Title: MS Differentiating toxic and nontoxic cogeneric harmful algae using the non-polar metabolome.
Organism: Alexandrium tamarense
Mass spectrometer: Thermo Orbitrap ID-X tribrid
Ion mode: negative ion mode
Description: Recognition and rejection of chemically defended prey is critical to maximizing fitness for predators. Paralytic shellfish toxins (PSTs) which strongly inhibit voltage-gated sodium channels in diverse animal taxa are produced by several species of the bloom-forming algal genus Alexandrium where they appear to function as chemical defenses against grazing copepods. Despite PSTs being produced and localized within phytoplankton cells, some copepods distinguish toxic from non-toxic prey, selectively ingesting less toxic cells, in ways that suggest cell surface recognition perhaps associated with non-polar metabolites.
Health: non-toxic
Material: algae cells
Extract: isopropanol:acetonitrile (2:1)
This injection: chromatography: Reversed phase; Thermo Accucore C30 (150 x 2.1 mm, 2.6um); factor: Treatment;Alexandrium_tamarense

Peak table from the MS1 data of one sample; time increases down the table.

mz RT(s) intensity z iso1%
883.488 219 4.7e5 1 47
759.483 219 4.1e5 1 52
999.498 219 3.7e5 1 74
660.461 219 2.6e5 1 53
1590.093 219 1.4e5 1 112
1259.701 219 1.4e5 - -
259.002 219 1.1e5 - -
806.543 220 4.5e5 1 55
696.542 220 3.3e5 1 38
902.586 220 2.8e5 1 50
433.263 220 1.8e5 - -
951.599 220 1.6e5 1 75
1606.032 220 1.3e5 1 94
662.500 220 1.2e5 - -
538.348 220 1.2e5 - -
664.516 220 2.2e5 1 38
933.567 220 1.9e5 1 53
986.504 220 1.8e5 1 42
786.501 220 1.4e5 - -
919.558 221 4.8e5 1 67
801.516 221 3.3e5 1 51
821.554 221 1.9e5 1 64
231.932 221 1.6e5 - -
984.678 221 1.6e5 1 78
1045.576 221 1.3e5 1 79
1051.491 221 1.1e5 - -
789.529 221 1.0e5 1 59
628.461 222 5.8e5 1 34
949.507 222 2.9e5 1 56
1093.302 222 2.7e5 1 42
897.642 222 2.4e5 1 53
824.573 222 2.3e5 - -
845.543 222 1.4e5 1 61
862.567 222 1.3e5 - -
291.008 222 1.2e5 - -
455.422 222 1.2e5 - -
788.529 222 1.1e5 - -
159.975 222 1.1e5 - -
897.589 222 1.1e5 - -
983.595 222 2.9e5 1 54
913.498 222 1.9e5 1 81
817.436 223 2.2e5 1 65
958.611 223 2.0e5 1 53
747.465 223 1.5e5 1 64
686.477 223 4.5e5 1 38
968.684 223 2.2e5 - -
479.375 223 1.9e5 - -
910.536 224 6.2e5 1 51
786.530 224 4.0e5 1 51
823.569 224 3.9e5 - -
813.549 224 1.5e5 1 52
778.493 224 1.2e5 - -
695.526 224 2.4e5 1 37
1081.502 224 1.9e5 1 79
345.104 224 1.8e5 - -
608.246 224 1.8e5 - -
783.482 224 1.6e5 1 48
993.596 224 1.2e5 1 64
867.530 225 6.0e5 1 52
1239.652 225 3.8e5 1 56
842.579 225 3.8e5 1 57
861.499 225 3.5e5 1 52
1031.561 225 3.3e5 1 72
299.099 225 3.1e5 - -
907.489 225 1.9e5 1 50
293.176 225 1.9e5 - -
963.550 225 1.9e5 1 62
809.498 225 1.8e5 - -
1161.636 225 1.6e5 1 68
810.501 225 1.5e5 1 53
718.498 225 1.4e5 - -
649.422 225 1.1e5 - -
1007.626 225 1.1e5 1 46
1043.561 225 1.1e5 1 64
875.601 225 1.1e5 1 60
887.514 226 6.3e5 1 51
794.488 226 4.8e5 1 48
933.539 226 3.7e5 1 59
1071.633 226 3.5e5 1 53
882.610 226 3.2e5 1 51
933.505 226 2.4e5 1 59
902.637 226 2.4e5 1 62
688.516 226 1.8e5 1 45
1035.496 226 1.5e5 1 88
837.585 226 1.2e5 1 76
391.001 226 1.0e5 - -
748.498 226 6.7e5 1 48
635.453 226 3.7e5 1 47
670.482 226 2.0e5 1 45
699.465 226 1.6e5 1 64
969.687 226 1.5e5 - -
806.498 226 1.3e5 1 55
606.474 226 1.1e5 - -
727.500 226 1.1e5 1 42
715.500 226 1.1e5 1 42
817.514 227 4.5e5 1 42
906.632 227 2.2e5 1 67
789.516 227 1.6e5 1 54
642.477 227 5.5e5 1 47
905.544 227 2.5e5 - -
916.534 227 1.7e5 - -
341.004 227 1.4e5 - -
373.010 227 1.4e5 - -
765.516 227 1.2e5 - -
832.595 227 1.2e5 1 61
912.582 228 6.7e5 1 54
816.519 228 2.9e5 1 41
1620.127 228 1.1e5 - -
705.489 228 1.2e5 1 54
667.469 228 1.1e5 1 44
849.609 229 1.1e5 - -
719.495 230 6.1e5 1 41
173.435 230 1.9e5 - -
1897.246 230 1.7e5 - -
820.522 230 1.0e5 - -
835.570 231 5.1e5 1 22
836.564 231 3.2e5 1 59
1468.090 231 1.1e5 1 85
1898.249 232 1.4e5 1 100
716.487 232 1.3e5 - -
830.535 232 1.2e5 1 33
784.574 232 2.6e5 - -
784.561 232 2.1e5 1 60
851.624 232 1.4e5 - -
837.652 232 1.3e5 - -
1679.193 232 1.3e5 1 128
1544.160 233 2.1e5 1 77
846.529 233 2.0e5 1 45
742.503 234 2.5e5 - -
586.331 234 2.7e5 1 28
756.518 234 1.9e5 1 59
619.375 234 1.3e5 - -
935.554 234 1.2e5 1 50
972.627 235 3.8e5 1 79
1552.070 236 3.0e5 1 88
745.511 236 3.0e5 1 51
837.585 236 2.6e5 1 46
875.562 236 1.5e5 1 51
793.559 236 1.3e5 - -
586.484 236 1.1e5 1 61
631.334 236 3.9e5 1 24
1487.983 236 3.6e5 1 93
1330.980 236 3.0e5 1 58
1681.994 236 2.5e5 1 120
811.475 236 2.1e5 1 48
861.517 236 1.5e5 1 47
1624.114 237 3.4e5 1 117
1043.561 237 1.6e5 1 65
772.558 237 6.1e5 1 58
1013.514 237 4.7e5 1 71
1433.002 237 3.9e5 1 78
929.525 237 3.7e5 1 56
843.412 237 2.5e5 1 46
975.515 237 2.5e5 1 77
793.515 237 2.3e5 1 25
674.477 237 2.3e5 1 33
1665.999 237 2.1e5 1 104
915.457 238 6.8e5 1 55
158.975 238 3.1e5 - -
878.528 238 3.1e5 1 54
871.558 238 2.6e5 1 60
1459.018 238 2.5e5 1 85
597.452 238 1.7e5 - -
765.483 238 1.2e5 1 47
800.569 238 1.5e5 1 44
863.530 238 1.5e5 1 62
1040.902 238 1.5e5 - -
1738.045 238 1.1e5 1 128
669.450 239 5.1e5 1 46
1780.146 239 3.5e5 1 100
1167.928 239 2.2e5 1 67
772.513 239 1.9e5 1 45
1066.917 239 1.3e5 - -
1123.664 239 1.2e5 - -
821.542 239 6.7e5 1 52
1567.093 239 4.2e5 1 92
996.658 239 4.0e5 1 68
1654.054 239 1.7e5 1 111
982.491 239 1.3e5 - -
981.487 239 1.0e5 - -
231.932 240 1.8e5 - -
750.553 240 1.7e5 1 42
1107.319 240 1.4e5 1 54
715.500 240 1.2e5 1 58
784.574 241 4.7e5 1 54
883.848 241 2.3e5 1 67
712.492 241 2.0e5 1 35
911.482 241 1.6e5 1 86
909.580 241 1.4e5 1 45
786.530 241 1.2e5 - -
687.557 241 1.0e5 - -
949.570 241 1.8e5 1 33
486.428 241 1.7e5 - -
850.569 242 2.1e5 1 44
1638.129 242 1.7e5 1 86
913.586 242 1.4e5 1 81
720.469 242 1.0e5 - -
537.426 243 2.5e5 1 49
700.492 243 2.2e5 - -
839.514 243 2.1e5 1 55
